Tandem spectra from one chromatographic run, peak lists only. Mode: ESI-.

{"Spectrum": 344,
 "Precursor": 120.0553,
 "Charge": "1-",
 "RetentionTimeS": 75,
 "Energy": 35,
 "peakList": [[61.987, 4.9], [65.997, 3.6], [79.029, 4.1], [120.055, 100.0]]}

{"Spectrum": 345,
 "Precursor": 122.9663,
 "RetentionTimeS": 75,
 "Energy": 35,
 "peakList": [[56.995, 86.7], [58.029, 8.3], [59.984, 35.3], [64.018, 10.5], [81.045, 100.0], [82.028, 39.8], [82.040, 9.8], [82.953, 24.9], [89.909, 9.7], [95.110, 9.4]]}

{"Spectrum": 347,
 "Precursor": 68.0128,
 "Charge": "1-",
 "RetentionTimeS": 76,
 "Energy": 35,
 "peakList": [[50.002, 35.6], [51.329, 2.3], [53.141, 2.3], [53.352, 2.3], [59.298, 2.6], [60.108, 2.3], [65.997, 2.4], [66.482, 2.5], [68.013, 100.0]]}

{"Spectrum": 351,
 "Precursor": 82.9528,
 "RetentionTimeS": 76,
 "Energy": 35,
 "peakList": [[66.958, 5.1], [82.953, 100.0]]}

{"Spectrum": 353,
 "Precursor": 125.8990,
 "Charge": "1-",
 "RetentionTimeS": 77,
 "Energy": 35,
 "peakList": [[51.988, 2.3], [81.051, 2.5], [125.899, 100.0]]}

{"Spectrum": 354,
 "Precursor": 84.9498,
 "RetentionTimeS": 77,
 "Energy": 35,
 "peakList": [[68.955, 4.6], [84.950, 100.0]]}

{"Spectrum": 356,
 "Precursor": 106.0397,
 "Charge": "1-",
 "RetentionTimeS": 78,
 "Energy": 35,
 "peakList": [[59.995, 5.5], [64.018, 10.0], [65.013, 14.0], [106.040, 100.0]]}

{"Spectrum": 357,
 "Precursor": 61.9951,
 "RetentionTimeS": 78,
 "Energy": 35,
 "peakList": [[60.992, 0.5], [61.987, 100.0], [61.995, 26.2]]}

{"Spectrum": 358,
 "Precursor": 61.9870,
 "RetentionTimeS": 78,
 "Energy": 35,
 "peakList": [[61.987, 100.0], [61.995, 26.0]]}

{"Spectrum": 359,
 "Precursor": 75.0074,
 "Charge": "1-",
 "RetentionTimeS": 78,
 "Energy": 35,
 "peakList": [[52.245, 4.0], [56.188, 3.4], [59.966, 17.6], [62.747, 3.7], [66.253, 4.4], [72.574, 5.0], [72.992, 4.1], [75.007, 100.0]]}

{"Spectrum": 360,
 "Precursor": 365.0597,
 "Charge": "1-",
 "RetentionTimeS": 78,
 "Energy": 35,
 "peakList": [[161.019, 9.1], [181.026, 13.5], [201.033, 19.9], [205.010, 8.1], [221.039, 16.7], [225.016, 13.2], [241.045, 17.6], [245.023, 7.1], [265.029, 14.1], [266.891, 4.8], [285.035, 8.3], [304.251, 3.8], [305.042, 6.1], [324.309, 4.0], [325.048, 15.7], [345.054, 15.1], [365.060, 100.0]]}

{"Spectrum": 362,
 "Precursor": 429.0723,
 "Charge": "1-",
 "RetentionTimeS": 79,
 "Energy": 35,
 "peakList": [[64.094, 17.6], [76.052, 16.0], [96.959, 20.3], [151.067, 16.1], [185.019, 16.3], [205.026, 36.7], [225.033, 42.7], [239.040, 15.6], [245.040, 72.0], [249.017, 23.7], [265.045, 44.5], [285.051, 23.0], [292.268, 15.2], [305.057, 33.7], [309.035, 23.8], [329.041, 40.2], [357.963, 14.0], [376.407, 13.9], [409.067, 24.5], [429.073, 100.0]]}

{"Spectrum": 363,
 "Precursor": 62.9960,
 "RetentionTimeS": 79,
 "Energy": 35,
 "peakList": [[60.992, 0.6], [62.996, 100.0]]}

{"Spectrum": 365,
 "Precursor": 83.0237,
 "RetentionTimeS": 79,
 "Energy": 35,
 "peakList": [[66.958, 58.5], [83.024, 100.0]]}

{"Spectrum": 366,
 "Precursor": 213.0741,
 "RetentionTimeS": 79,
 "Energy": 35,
 "peakList": [[63.961, 9.7], [64.969, 19.7], [65.968, 1.3], [92.049, 2.8], [93.053, 3.5], [136.043, 2.3], [137.046, 1.6], [141.000, 3.7], [142.004, 4.7], [146.096, 0.8], [147.100, 6.9], [148.112, 1.4], [149.115, 11.5], [156.012, 1.5], [157.015, 1.6], [213.078, 100.0]]}

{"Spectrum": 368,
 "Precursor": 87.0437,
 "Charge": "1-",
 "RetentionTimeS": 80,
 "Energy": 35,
 "peakList": [[50.002, 3.1], [53.899, 3.2], [72.928, 3.4], [87.044, 100.0]]}

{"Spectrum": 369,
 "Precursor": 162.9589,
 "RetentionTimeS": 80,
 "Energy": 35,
 "peakList": [[56.995, 100.0], [82.040, 3.5], [121.051, 12.8], [122.966, 40.2], [140.977, 27.8], [162.959, 10.4]]}

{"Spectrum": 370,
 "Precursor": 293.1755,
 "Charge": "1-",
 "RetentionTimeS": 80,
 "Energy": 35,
 "peakList": [[61.987, 3.3], [71.013, 7.8], [79.956, 3.3], [96.959, 5.7], [192.115, 5.4], [218.771, 6.7], [220.146, 42.2], [221.154, 100.0], [236.105, 77.9], [293.177, 28.7]]}

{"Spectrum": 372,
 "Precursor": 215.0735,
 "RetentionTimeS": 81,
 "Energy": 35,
 "peakList": [[64.969, 0.6], [65.957, 10.2], [66.965, 20.8], [92.049, 1.9], [93.053, 4.1], [94.036, 0.6], [138.038, 2.3], [139.042, 1.7], [142.996, 4.1], [143.999, 4.6], [144.008, 4.3], [147.100, 9.1], [149.115, 14.4], [158.007, 1.5], [159.011, 2.1], [171.019, 0.7], [172.003, 0.8], [215.073, 100.0]]}

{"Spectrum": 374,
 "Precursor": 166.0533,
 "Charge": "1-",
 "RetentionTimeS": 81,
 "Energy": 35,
 "peakList": [[79.956, 49.1], [80.964, 3.6], [166.053, 100.0]]}

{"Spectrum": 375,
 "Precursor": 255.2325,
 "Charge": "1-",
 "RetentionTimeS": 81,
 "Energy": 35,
 "peakList": [[215.771, 1.0], [255.233, 100.0]]}

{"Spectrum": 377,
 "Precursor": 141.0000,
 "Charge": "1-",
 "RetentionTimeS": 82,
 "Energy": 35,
 "peakList": [[63.961, 39.6], [74.993, 100.0], [111.937, 5.7], [125.093, 5.7], [127.171, 6.8], [141.001, 27.1]]}

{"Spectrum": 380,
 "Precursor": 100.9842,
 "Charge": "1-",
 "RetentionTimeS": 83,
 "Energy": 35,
 "peakList": [[56.995, 100.0], [58.029, 16.7], [60.992, 35.6], [61.987, 10.0], [62.019, 7.6], [74.993, 14.1]]}

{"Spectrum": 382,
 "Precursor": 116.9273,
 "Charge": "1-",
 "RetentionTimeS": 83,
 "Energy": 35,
 "peakList": [[99.925, 19.6], [116.927, 100.0]]}

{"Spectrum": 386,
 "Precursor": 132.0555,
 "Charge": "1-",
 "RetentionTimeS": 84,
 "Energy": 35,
 "peakList": [[64.018, 9.2], [65.013, 15.1], [67.029, 64.3], [77.013, 13.2], [81.044, 17.4], [83.118, 6.9], [91.029, 100.0], [93.000, 9.7], [103.091, 5.5], [105.044, 24.3], [132.056, 92.2]]}

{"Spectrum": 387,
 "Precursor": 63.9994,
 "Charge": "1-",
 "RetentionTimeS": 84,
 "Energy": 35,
 "peakList": [[53.965, 2.6], [63.999, 100.0]]}

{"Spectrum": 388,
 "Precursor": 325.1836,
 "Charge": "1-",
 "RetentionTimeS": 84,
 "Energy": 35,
 "peakList": [[59.013, 1.2], [61.081, 1.3], [83.973, 1.2], [96.959, 1.2], [111.959, 1.2], [183.011, 20.4], [184.019, 3.0], [184.854, 1.2], [245.158, 1.3], [281.044, 1.3], [281.118, 1.9], [281.153, 1.4], [293.176, 1.5], [325.184, 100.0]]}

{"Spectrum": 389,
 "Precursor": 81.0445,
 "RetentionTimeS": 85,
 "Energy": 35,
 "peakList": [[64.018, 4.8], [65.013, 19.9], [81.045, 100.0]]}

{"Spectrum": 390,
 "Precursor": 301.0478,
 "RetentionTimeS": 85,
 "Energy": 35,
 "peakList": [[79.956, 3.2], [80.915, 1.8], [80.964, 3.4], [81.952, 6.2], [81.960, 2.3], [90.083, 1.8], [100.950, 2.0], [117.013, 2.8], [137.020, 6.0], [157.026, 11.8], [166.007, 1.7], [177.032, 8.5], [181.010, 3.3], [197.039, 4.6], [201.016, 3.0], [221.022, 5.8], [241.029, 6.9], [257.118, 3.4], [257.155, 3.6], [261.036, 12.9], [281.042, 19.6], [301.048, 100.0]]}

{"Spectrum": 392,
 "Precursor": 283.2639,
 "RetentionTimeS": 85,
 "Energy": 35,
 "peakList": [[283.061, 0.7], [283.100, 1.4], [283.192, 1.6], [283.264, 100.0]]}

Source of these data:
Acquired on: Q Exactive
Method: HILIC negative mode DDA
Run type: pooled QC
Sample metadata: material: Marine particulate matter; chromatography: HILIC; SeQuant ZIC- pHILIC (150 x 2.1mm,5um)
Study: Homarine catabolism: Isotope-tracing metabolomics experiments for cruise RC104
